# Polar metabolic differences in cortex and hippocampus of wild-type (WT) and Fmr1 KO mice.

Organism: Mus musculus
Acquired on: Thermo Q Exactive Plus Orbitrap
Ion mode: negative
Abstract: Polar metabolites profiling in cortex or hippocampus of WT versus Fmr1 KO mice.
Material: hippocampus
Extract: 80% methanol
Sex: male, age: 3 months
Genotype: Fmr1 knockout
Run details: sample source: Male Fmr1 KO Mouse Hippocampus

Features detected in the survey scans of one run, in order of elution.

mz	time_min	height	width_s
146.972	6.44	6.9e4	19
146.081	6.47	4.7e5	22
350.109	6.47	3.2e5	36
346.081	6.47	1.9e5	23
258.182	6.47	1.2e5	19
91.021	6.47	1.2e5	146
89.014	6.47	8.9e4	23
180.033	6.47	7.4e4	19
377.049	6.47	4.1e5	31
369.061	6.47	2.5e5	16
102.055	6.49	6.8e5	7
121.040	6.49	5.7e5	23
124.986	6.49	2.7e5	11
158.045	6.49	8.4e4	26
155.045	6.52	5.2e5	30
145.051	6.52	3.8e5	19
115.075	6.52	3.8e5	65
75.007	6.52	3.5e5	13
120.056	6.52	2.4e5	13
89.027	6.52	1.8e5	6
124.050	6.52	1.0e5	13
215.056	6.52	1.0e5	19
169.097	6.52	8.2e4	123
189.087	6.52	7.3e4	37
188.100	6.52	7.2e4	27
359.077	6.52	2.1e5	14
277.025	6.54	3.0e5	12
153.029	6.54	2.1e5	22
250.072	6.56	2.1e5	16
128.070	6.56	1.8e5	19
122.035	6.56	1.7e5	13
89.021	6.56	1.5e5	7
161.008	6.56	1.2e5	42
107.024	6.56	9.8e4	13
114.018	6.56	7.3e4	27
195.044	6.59	1.7e5	17
233.078	6.61	1.5e5	16
143.045	6.61	1.3e5	17
391.572	6.62	2.7e5	30
85.028	6.64	3.1e5	36
